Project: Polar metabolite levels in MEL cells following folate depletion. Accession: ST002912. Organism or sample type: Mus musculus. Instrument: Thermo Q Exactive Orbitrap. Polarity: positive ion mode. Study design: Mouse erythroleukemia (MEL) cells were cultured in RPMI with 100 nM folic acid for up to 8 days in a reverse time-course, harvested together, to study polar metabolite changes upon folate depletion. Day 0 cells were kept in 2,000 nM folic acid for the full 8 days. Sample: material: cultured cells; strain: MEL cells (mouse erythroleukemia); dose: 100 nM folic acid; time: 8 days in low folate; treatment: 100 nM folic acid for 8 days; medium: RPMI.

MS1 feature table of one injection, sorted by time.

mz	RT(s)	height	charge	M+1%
337.171	669	7.0e4	-	-
488.358	669	6.0e4	-	-
112.967	669	5.8e4	-	-
269.053	670	7.2e4	-	-
261.108	670	5.8e4	-	-
347.167	670	5.8e4	-	-
567.061	671	2.5e5	-	-
286.080	671	2.2e5	-	-
441.110	671	1.4e5	1	14
97.027	671	1.0e5	-	-
605.008	671	8.3e4	-	-
737.993	671	8.1e4	-	-
230.139	671	6.7e4	-	-
328.019	672	1.5e5	-	-
195.977	673	5.3e5	-	-
589.044	673	3.8e5	1	18
178.950	673	1.9e5	-	-
97.029	673	1.8e5	-	-
426.991	673	1.1e5	-	-
366.096	673	7.9e4	-	-
364.171	674	1.4e5	1	12
372.544	675	3.3e5	2	33
319.160	675	7.5e4	-	-
319.113	677	2.1e5	1	16
247.093	678	1.8e5	-	-
257.153	678	1.7e5	-	-
226.056	678	1.3e5	-	-
205.118	678	6.7e4	-	-
350.155	680	1.9e5	1	17
364.065	680	1.4e5	-	-
303.047	680	1.1e5	-	-
320.074	680	9.0e4	-	-
305.098	683	1.4e5	-	-
136.062	685	6.8e5	-	-
284.196	685	5.8e5	-	-
306.094	685	3.7e5	1	8
273.253	685	2.5e5	1	20
226.180	685	2.0e5	-	-
289.114	685	2.0e5	-	-
521.066	685	1.6e5	1	20
298.992	685	1.5e5	-	-
333.058	685	1.2e5	-	-
175.144	685	1.1e5	-	-
543.049	685	1.1e5	-	-
437.133	685	9.7e4	-	-
305.001	685	9.3e4	-	-
428.275	685	8.8e4	-	-
453.084	685	8.0e4	-	-
768.031	685	7.6e4	-	-
254.175	685	6.4e4	-	-
134.045	685	6.3e4	-	-
537.099	685	5.8e4	-	-
449.077	686	2.7e5	1	16
430.098	686	1.7e5	-	-
207.005	687	7.3e5	-	-
228.196	687	7.0e5	-	-
239.139	687	4.9e5	-	-
140.995	687	2.6e5	-	-
98.984	687	2.2e5	-	-
206.113	687	1.4e5	-	-
431.384	687	1.4e5	-	-
372.238	687	1.3e5	-	-
177.051	687	1.2e5	-	-
156.990	687	7.3e4	-	-
260.053	687	7.2e4	-	-
109.028	687	6.1e4	-	-
131.118	687	6.1e4	-	-
340.010	687	5.8e4	-	-
158.081	687	5.8e4	-	-
208.982	689	1.4e5	-	-
204.027	689	1.4e5	-	-
351.068	689	8.8e4	-	-
243.072	689	6.6e4	-	-
484.276	690	7.1e5	1	26
277.103	690	5.4e5	1	13
334.035	690	2.8e5	1	9
397.096	692	8.2e4	-	-
370.073	692	7.7e4	-	-
404.025	693	4.2e5	1	11
262.139	694	1.6e5	-	-
252.993	695	8.3e4	-	-
263.087	696	7.3e5	1	10
202.180	696	4.1e5	1	14
336.140	696	2.5e5	1	16
291.082	696	2.4e5	1	5
200.164	696	1.6e5	-	-
206.152	696	1.4e5	-	-
164.128	696	1.2e5	-	-
313.064	696	8.3e4	-	-
212.164	696	6.8e4	-	-
290.146	697	6.1e5	1	10
285.069	697	8.0e4	-	-
339.264	699	3.0e5	-	-
142.948	699	1.2e5	-	-
241.154	699	1.0e5	-	-
304.161	699	6.0e4	-	-
330.073	700	1.7e5	-	-
433.113	700	1.7e5	1	11
645.131	701	9.1e4	-	-
148.097	701	7.4e4	-	-
128.953	701	6.7e4	-	-
83.060	701	6.0e4	-	-
434.097	701	5.8e4	-	-
180.087	703	2.3e5	-	-
150.112	703	9.1e4	-	-
112.050	703	9.0e4	-	-
249.071	703	9.0e4	-	-
188.176	706	8.4e4	-	-
308.109	706	6.7e4	-	-
746.098	708	3.1e5	1	23
290.098	708	2.3e5	1	13
162.076	708	1.8e5	-	-
340.080	708	1.2e5	-	-
505.943	708	1.2e5	-	-
506.993	708	9.6e4	-	-
520.100	708	9.1e4	-	-
511.946	708	6.7e4	-	-
308.109	708	6.6e4	-	-
449.986	708	6.2e4	-	-
112.051	710	1.6e5	-	-
745.201	710	6.3e4	-	-
168.990	713	2.8e5	-	-
388.030	713	2.7e5	-	-
235.128	713	2.2e5	-	-
234.077	713	1.7e5	-	-
371.265	713	1.5e5	-	-
613.199	713	1.4e5	-	-
399.144	713	1.4e5	-	-
238.038	713	1.3e5	-	-
669.078	713	1.1e5	-	-
250.051	713	9.1e4	-	-
308.064	713	8.8e4	-	-
326.056	713	6.6e4	-	-
612.126	713	6.1e4	-	-
395.129	713	5.7e4	-	-
308.584	714	3.8e5	-	-
308.082	714	2.8e5	1	18
146.165	715	7.4e5	1	8
619.165	715	4.1e5	1	19
651.111	715	2.2e5	-	-
638.144	715	1.7e5	-	-
484.116	715	1.7e5	1	19
259.092	715	1.3e5	-	-
89.107	715	1.2e5	-	-
454.097	715	9.4e4	-	-
150.979	715	8.5e4	-	-
245.233	715	5.7e4	-	-
657.123	717	1.5e5	-	-
590.089	720	4.3e5	1	20
375.223	720	1.6e5	1	20
556.137	720	9.6e4	-	-
298.187	720	8.3e4	-	-
464.097	720	7.4e4	-	-
126.055	720	6.4e4	-	-
465.981	722	2.6e5	1	11
245.076	722	1.4e5	-	-
277.031	722	8.3e4	-	-
263.087	723	7.2e5	1	10
259.021	723	1.6e5	-	-
249.071	724	7.3e5	-	-
380.076	724	6.7e4	-	-
383.399	727	6.7e5	1	27
243.026	727	4.5e5	-	-
520.970	727	1.2e5	1	23
188.115	727	1.2e5	-	-
528.926	727	1.1e5	1	26
253.103	727	9.5e4	-	-
499.003	728	6.0e5	1	11
528.941	728	9.1e4	-	-
356.243	728	6.2e4	-	-
523.972	729	7.3e5	1	20
422.036	729	5.5e5	1	11
563.949	729	5.4e5	1	14
405.009	729	2.5e5	1	13
225.016	729	2.3e5	-	-
97.029	729	2.1e5	-	-
97.027	729	2.1e5	-	-
968.943	729	1.4e5	-	-
127.039	729	1.0e5	-	-
285.199	729	7.7e4	-	-
485.012	729	6.9e4	-	-
484.939	729	6.4e4	-	-
524.955	730	3.2e5	1	19
540.933	730	1.1e5	1	9
530.034	730	9.9e4	1	12
325.043	730	8.4e4	-	-
276.195	731	5.4e5	-	-
416.986	731	3.0e5	1	8
522.922	731	2.3e5	-	-
824.972	731	1.5e5	-	-
445.035	731	1.1e5	1	26
439.939	731	8.5e4	-	-
990.915	731	6.9e4	-	-
846.945	731	6.9e4	-	-
578.925	731	6.7e4	-	-
212.084	731	6.1e4	-	-
170.117	731	6.0e4	-	-
506.959	732	4.9e5	-	-
434.996	732	1.2e5	-	-
310.008	734	6.8e5	1	5
